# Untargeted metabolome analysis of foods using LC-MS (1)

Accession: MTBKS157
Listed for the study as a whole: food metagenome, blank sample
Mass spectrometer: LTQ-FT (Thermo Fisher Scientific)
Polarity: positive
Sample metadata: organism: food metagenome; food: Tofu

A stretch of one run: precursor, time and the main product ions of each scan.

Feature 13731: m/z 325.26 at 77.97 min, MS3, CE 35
108.917 : 9.8
111.103 : 4.8
116.953 : 4.4
122.868 : 3.6
128.914 : 6.2
130.974 : 4.8
135.183 : 4.9
137.056 : 4.3
143.124 : 3.3
145.053 : 4.6
149.051 : 4.0
155.006 : 6.8
157.067 : 3.5
165.060 : 6.7
169.087 : 5.3
170.949 : 6.5
181.013 : 4.7
182.967 : 5.2
184.996 : 5.6
195.081 : 3.5
197.067 : 10.8
211.189 : 12.6
219.387 : 3.4
224.971 : 18.7
229.219 : 7.5
236.993 : 5.0
241.242 : 5.0
247.169 : 36.3
255.350 : 4.3
265.174 : 3.8
269.227 : 4.4
279.366 : 6.0
281.539 : 3.8
283.214 : 8.8
289.199 : 8.8
307.327 : 100.0

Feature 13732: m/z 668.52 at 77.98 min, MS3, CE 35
172.201 : 3.9
238.268 : 7.3
276.367 : 16.5
277.246 : 4.2
285.309 : 3.8
315.162 : 5.4
318.238 : 11.5
336.378 : 10.6
351.322 : 7.0
374.270 : 30.2
392.277 : 100.0
473.005 : 6.5
515.026 : 4.3
527.543 : 10.4
570.529 : 95.6
588.581 : 19.2
650.500 : 16.5

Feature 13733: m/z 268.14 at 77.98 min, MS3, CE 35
212.054 : 100.0
252.062 : 7.4

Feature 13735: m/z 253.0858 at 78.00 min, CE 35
109.032 : 3.7
121.062 : 4.8
125.032 : 4.5
128.895 : 7.6
135.064 : 3.4
139.055 : 5.9
140.120 : 5.1
151.002 : 100.0
152.001 : 7.7
165.066 : 5.1
167.114 : 8.2
183.206 : 4.6
191.036 : 5.4
195.190 : 3.9
197.230 : 3.5
207.133 : 4.0
211.060 : 5.5
217.178 : 15.4
225.188 : 14.0
226.008 : 4.7
235.182 : 63.6
238.064 : 23.9

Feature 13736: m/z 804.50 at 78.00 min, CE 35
545.605 : 4.0
627.385 : 6.9
645.717 : 7.9
668.489 : 80.9
686.453 : 12.7
750.456 : 28.9
768.480 : 50.6
785.151 : 4.4
786.432 : 100.0

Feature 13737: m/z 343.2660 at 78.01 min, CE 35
325.320 : 100.0

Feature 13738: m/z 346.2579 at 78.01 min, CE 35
141.127 : 55.7
142.999 : 15.7
153.101 : 7.2
170.927 : 10.8
182.911 : 28.9
187.075 : 9.6
189.217 : 22.4
191.036 : 78.9
197.111 : 7.7
204.966 : 9.3
209.167 : 22.9
211.125 : 37.9
214.237 : 10.4
217.082 : 8.7
223.145 : 20.7
233.009 : 21.1
239.115 : 14.7
249.026 : 21.4
251.123 : 46.8
252.239 : 8.2
253.116 : 32.0
265.243 : 27.8
268.831 : 7.7
275.324 : 96.4
278.781 : 14.1
286.241 : 17.5
290.116 : 18.1
293.360 : 100.0
295.166 : 46.7
297.128 : 92.4
299.979 : 15.4
311.191 : 29.9
312.203 : 9.8
315.326 : 37.1
329.291 : 85.5
336.967 : 42.2

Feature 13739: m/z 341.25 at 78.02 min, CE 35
247.268 : 4.1
323.248 : 100.0

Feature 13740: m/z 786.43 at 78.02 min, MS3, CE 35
343.874 : 4.0
627.329 : 6.9
645.496 : 49.4
668.445 : 12.3
724.925 : 3.3
725.583 : 5.2
750.146 : 3.8
750.805 : 11.7
768.502 : 100.0

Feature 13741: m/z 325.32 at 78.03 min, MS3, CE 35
123.144 : 5.4
128.941 : 3.0
131.065 : 3.4
136.924 : 4.5
143.006 : 5.9
145.176 : 4.2
151.103 : 6.3
197.064 : 7.4
209.398 : 4.1
211.131 : 3.5
219.251 : 3.6
223.173 : 3.5
225.164 : 5.7
229.230 : 7.1
237.315 : 5.4
247.269 : 45.2
289.245 : 4.7
307.270 : 100.0

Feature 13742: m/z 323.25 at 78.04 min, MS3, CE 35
108.960 : 6.8
121.162 : 10.4
122.946 : 5.5
126.962 : 7.1
135.012 : 7.2
141.144 : 7.3
143.026 : 4.8
149.098 : 6.8
155.118 : 6.9
156.983 : 11.7
161.197 : 5.5
162.905 : 5.2
166.957 : 4.8
169.244 : 9.9
171.025 : 9.1
181.357 : 7.3
183.095 : 27.2
197.206 : 15.2
209.130 : 10.3
221.193 : 6.0
225.166 : 6.8
236.211 : 5.5
239.232 : 10.2
241.198 : 6.2
245.150 : 30.3
247.305 : 46.0
249.272 : 8.4
252.813 : 5.6
257.259 : 6.6
263.186 : 4.9
279.136 : 7.7
281.377 : 18.3
287.316 : 17.0
303.314 : 7.8
305.240 : 100.0
307.218 : 5.3

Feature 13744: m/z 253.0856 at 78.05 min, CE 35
97.078 : 3.6
103.004 : 3.2
129.001 : 8.6
133.044 : 3.7
135.061 : 3.7
140.831 : 4.2
151.015 : 100.0
165.059 : 3.6
167.123 : 5.2
177.049 : 3.1
182.944 : 6.8
185.164 : 3.5
196.985 : 8.8
209.102 : 3.4
217.261 : 13.8
225.105 : 25.3
226.002 : 3.4
235.092 : 60.3
238.048 : 17.3

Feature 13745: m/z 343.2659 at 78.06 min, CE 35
307.317 : 4.7
325.253 : 100.0

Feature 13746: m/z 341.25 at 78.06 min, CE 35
247.169 : 4.5
323.274 : 100.0

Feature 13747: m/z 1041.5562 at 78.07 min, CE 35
347.322 : 23.3
500.788 : 8.8
629.773 : 54.1
697.321 : 19.8
999.722 : 100.0
1024.258 : 35.5

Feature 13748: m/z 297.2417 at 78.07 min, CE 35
239.230 : 3.4
243.257 : 3.6
261.176 : 6.8
279.163 : 100.0

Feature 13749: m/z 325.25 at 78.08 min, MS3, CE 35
121.006 : 3.5
122.998 : 3.2
136.834 : 4.7
151.033 : 3.6
159.092 : 5.2
170.964 : 3.7
182.957 : 5.7
185.065 : 3.9
211.145 : 9.2
225.206 : 7.9
239.150 : 3.4
247.264 : 30.0
255.327 : 3.3
265.120 : 3.6
289.399 : 7.2
307.289 : 100.0

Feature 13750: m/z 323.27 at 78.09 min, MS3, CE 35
100.949 : 10.7
104.888 : 8.3
112.988 : 8.5
130.746 : 19.3
132.689 : 6.6
136.801 : 4.2
149.184 : 3.3
155.038 : 3.3
157.135 : 28.0
161.059 : 6.6
163.101 : 3.6
169.164 : 23.9
178.957 : 3.3
183.161 : 33.0
197.158 : 3.3
199.138 : 6.0
205.199 : 14.0
213.077 : 9.6
221.309 : 5.3
223.181 : 23.0
224.904 : 11.8
227.206 : 4.0
238.816 : 4.2
243.138 : 4.7
245.340 : 10.9
247.228 : 54.2
263.431 : 14.8
267.155 : 3.9
277.270 : 14.2
283.551 : 4.3
295.100 : 4.6
303.606 : 10.6
305.197 : 100.0
307.272 : 5.3

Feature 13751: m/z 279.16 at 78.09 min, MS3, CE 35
95.060 : 7.4
105.104 : 3.1
109.175 : 4.9
118.836 : 3.9
137.170 : 5.8
147.148 : 8.1
149.122 : 6.1
151.041 : 5.1
154.766 : 4.2
163.106 : 10.2
165.010 : 7.8
166.981 : 6.9
169.137 : 5.7
181.168 : 4.1
183.053 : 3.3
187.259 : 4.7
203.011 : 6.2
209.366 : 5.6
219.246 : 4.9
221.295 : 22.6
223.267 : 4.5
237.186 : 4.3
243.306 : 29.6
261.260 : 100.0

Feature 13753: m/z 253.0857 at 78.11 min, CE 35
129.096 : 10.0
146.994 : 8.0
151.055 : 100.0
151.992 : 6.9
165.186 : 10.0
167.190 : 13.5
175.085 : 3.0
178.123 : 3.9
178.983 : 4.4
183.148 : 4.1
189.240 : 3.1
193.098 : 17.7
197.029 : 26.6
211.141 : 4.0
217.214 : 44.0
225.181 : 40.0
226.175 : 4.5
235.170 : 71.7
238.128 : 19.0

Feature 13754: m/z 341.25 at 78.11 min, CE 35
305.332 : 3.8
323.220 : 100.0

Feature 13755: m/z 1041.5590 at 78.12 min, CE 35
421.131 : 19.7
670.829 : 37.7
819.949 : 27.5
863.055 : 100.0
874.032 : 30.0
881.331 : 51.1

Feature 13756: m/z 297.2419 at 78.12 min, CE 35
239.185 : 5.2
261.197 : 6.5
279.161 : 100.0

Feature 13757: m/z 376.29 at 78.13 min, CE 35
126.958 : 6.2
157.137 : 11.2
161.993 : 12.1
178.199 : 4.3
184.989 : 15.5
213.053 : 21.7
218.851 : 10.1
232.107 : 7.7
237.158 : 13.6
243.105 : 4.6
248.158 : 9.1
249.028 : 11.9
255.200 : 8.3
264.827 : 19.7
267.281 : 11.6
280.223 : 8.0
282.986 : 6.1
285.138 : 8.9
288.763 : 15.0
290.978 : 22.8
295.251 : 4.0
309.219 : 17.7
327.138 : 54.5
332.728 : 12.1
335.173 : 8.9
340.070 : 14.3
341.161 : 77.4
341.773 : 3.4
344.836 : 17.5
358.026 : 60.5
359.226 : 100.0
360.789 : 11.2
366.830 : 12.3

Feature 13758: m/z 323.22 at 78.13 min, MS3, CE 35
93.054 : 4.6
104.748 : 15.1
119.058 : 15.1
123.324 : 9.0
128.916 : 4.1
146.995 : 15.0
149.255 : 26.1
150.898 : 9.5
167.004 : 14.0
169.222 : 76.8
177.361 : 7.8
181.260 : 22.9
183.022 : 40.9
196.994 : 18.6
199.210 : 9.5
200.744 : 18.0
208.732 : 10.4
221.249 : 23.0
245.127 : 5.9
247.229 : 12.5
251.467 : 8.4
263.294 : 9.5
266.800 : 6.2
277.048 : 16.3
279.413 : 12.2
281.178 : 11.2
305.376 : 100.0

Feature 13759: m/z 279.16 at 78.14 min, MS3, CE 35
94.887 : 7.4
114.900 : 4.2
119.183 : 6.0
123.169 : 3.7
136.978 : 16.5
140.990 : 6.3
146.893 : 6.2
148.941 : 10.7
159.085 : 7.4
161.063 : 7.3
163.010 : 8.0
165.398 : 3.7
166.877 : 3.5
169.123 : 8.3
179.055 : 5.1
182.969 : 12.9
187.188 : 9.3
193.411 : 6.3
219.244 : 8.0
221.356 : 17.8
233.259 : 11.6
235.265 : 7.8
237.300 : 7.7
243.292 : 14.5
261.255 : 100.0

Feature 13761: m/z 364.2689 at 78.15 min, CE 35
113.055 : 8.2
117.055 : 4.6
119.111 : 4.9
125.011 : 17.2
126.964 : 11.1
134.978 : 17.5
139.178 : 4.8
147.002 : 11.2
151.129 : 9.9
158.938 : 14.2
163.149 : 7.0
169.153 : 16.3
177.103 : 7.3
194.955 : 13.1
203.055 : 19.4
205.059 : 8.9
207.208 : 17.0
223.244 : 9.8
241.150 : 6.3
247.202 : 7.4
249.149 : 10.0
253.720 : 10.0
266.175 : 5.6
267.996 : 6.1
277.170 : 18.2
279.302 : 9.9
303.701 : 7.9
314.998 : 11.2
320.023 : 16.7
322.049 : 10.4
323.209 : 17.0
328.975 : 9.8
333.281 : 26.4
346.256 : 100.0
347.109 : 18.0
349.077 : 5.1

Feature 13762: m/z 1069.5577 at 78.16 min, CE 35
521.313 : 19.4
789.234 : 100.0
801.279 : 48.7
913.012 : 34.5
922.684 : 44.8
942.000 : 89.7
956.631 : 43.9

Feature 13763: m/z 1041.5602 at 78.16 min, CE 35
462.989 : 9.7
553.195 : 21.8
554.382 : 100.0
893.856 : 24.3
960.053 : 34.5

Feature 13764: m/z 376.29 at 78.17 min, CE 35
110.964 : 4.8
128.990 : 3.7
169.197 : 4.0
172.940 : 7.2
182.978 : 15.5
184.067 : 13.6
185.013 : 9.3
215.995 : 7.1
230.185 : 12.7
231.060 : 6.9
246.089 : 25.2
247.061 : 3.1
248.797 : 8.8
255.015 : 5.9
265.140 : 8.9
273.894 : 7.8
275.240 : 4.3
277.017 : 23.1
291.267 : 14.6
301.670 : 4.4
310.357 : 5.0
313.141 : 12.8
318.308 : 4.0
327.275 : 8.4
330.154 : 11.6
339.118 : 11.7
340.342 : 6.4
341.241 : 51.5
359.259 : 100.0
366.653 : 18.0

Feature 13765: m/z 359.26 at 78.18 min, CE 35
251.219 : 19.8
265.304 : 10.2
323.125 : 6.6
340.675 : 17.5
341.346 : 100.0

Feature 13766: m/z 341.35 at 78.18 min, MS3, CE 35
135.221 : 4.8
149.202 : 20.2
157.216 : 3.3
159.145 : 24.0
163.194 : 4.0
173.362 : 5.0
174.939 : 9.7
186.227 : 7.6
186.988 : 9.5
195.236 : 14.6
199.186 : 14.7
201.223 : 7.1
233.253 : 39.5
247.270 : 4.2
251.324 : 36.1
259.277 : 9.9
261.824 : 4.7
265.434 : 3.1
281.168 : 3.3
299.414 : 7.4
323.274 : 100.0

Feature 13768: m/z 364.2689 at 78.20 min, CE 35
110.930 : 3.0
119.074 : 17.5
126.979 : 9.2
131.076 : 5.3
139.129 : 5.7
147.126 : 15.5
162.800 : 4.3
165.086 : 4.0
183.191 : 5.0
185.107 : 19.5
190.996 : 10.8
193.015 : 6.5
195.051 : 8.9
203.058 : 17.3
205.090 : 5.2
237.191 : 5.6
251.289 : 7.2
253.297 : 9.6
261.248 : 7.7
267.332 : 8.4
286.175 : 4.9
287.966 : 3.0
290.246 : 7.7
295.248 : 18.0
297.139 : 18.2
304.305 : 4.8
315.215 : 6.8
323.928 : 10.4
327.925 : 5.3
328.912 : 11.6
331.312 : 4.8
346.181 : 100.0
347.145 : 4.7
355.439 : 8.4

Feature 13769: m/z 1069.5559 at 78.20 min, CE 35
857.703 : 22.2
878.728 : 30.7
940.638 : 100.0
1032.551 : 41.9
1041.730 : 15.7
1051.066 : 25.8

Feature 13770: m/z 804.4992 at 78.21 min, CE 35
506.587 : 3.3
545.008 : 3.4
627.429 : 8.4
628.452 : 35.1
629.464 : 37.5
630.461 : 3.1
645.508 : 9.9
646.301 : 23.5
647.406 : 16.1
668.549 : 40.5
669.499 : 55.5
686.425 : 5.3
687.324 : 3.4
750.537 : 4.3
751.412 : 18.5
768.369 : 26.0
769.398 : 68.1
786.450 : 51.2
787.490 : 100.0

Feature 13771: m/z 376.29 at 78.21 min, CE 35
145.066 : 6.0
152.007 : 7.2
161.825 : 7.2
163.150 : 13.0
166.084 : 4.7
193.053 : 3.4
194.129 : 4.7
201.213 : 6.1
211.079 : 3.8
212.166 : 9.4
264.245 : 17.6
277.234 : 7.6
286.137 : 22.0
298.840 : 3.9
305.937 : 6.2
306.850 : 6.6
313.220 : 27.4
315.255 : 4.6
319.032 : 13.8
323.200 : 3.1
325.852 : 3.2
327.231 : 22.3
329.346 : 9.0
340.382 : 5.8
341.230 : 96.5
345.155 : 7.2
349.223 : 8.2
358.341 : 100.0
359.129 : 22.4
365.055 : 8.8
366.816 : 4.7

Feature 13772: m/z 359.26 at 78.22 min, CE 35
247.154 : 5.5
251.303 : 27.7
323.251 : 4.6
341.260 : 100.0

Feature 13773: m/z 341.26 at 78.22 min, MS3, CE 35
134.925 : 6.7
136.749 : 3.6
172.989 : 13.5
177.063 : 4.9
187.087 : 6.2
210.856 : 7.5
233.497 : 5.6
247.226 : 11.9
251.308 : 26.7
263.203 : 4.3
283.182 : 6.3
305.240 : 4.3
323.398 : 100.0

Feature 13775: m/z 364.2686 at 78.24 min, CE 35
113.027 : 13.7
126.921 : 10.6
131.079 : 8.2
137.131 : 34.4
141.049 : 12.0
154.997 : 15.4
181.109 : 30.6
191.214 : 9.2
195.142 : 3.1
196.200 : 3.9
202.981 : 15.0
204.854 : 4.9
223.247 : 5.1
230.256 : 3.1
240.938 : 5.2
247.014 : 8.3
274.293 : 9.8
277.163 : 19.7
279.128 : 5.1
281.130 : 6.6
297.157 : 6.2
299.189 : 8.3
302.350 : 12.9
306.262 : 6.5
307.293 : 18.8
319.139 : 8.2
321.390 : 5.8
323.162 : 10.3
328.265 : 28.8
329.133 : 11.0
331.349 : 8.9
336.232 : 3.5
346.121 : 100.0
347.115 : 36.5
349.379 : 8.5
354.857 : 44.2

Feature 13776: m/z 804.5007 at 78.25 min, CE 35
506.476 : 3.1
628.447 : 57.9
629.557 : 26.8
645.415 : 10.5
646.509 : 30.6
647.395 : 19.1
668.456 : 51.1
669.530 : 50.8
686.122 : 6.9
688.263 : 4.8
750.638 : 9.1
751.487 : 15.0
768.344 : 43.2
769.383 : 92.1
786.386 : 66.5
787.386 : 100.0
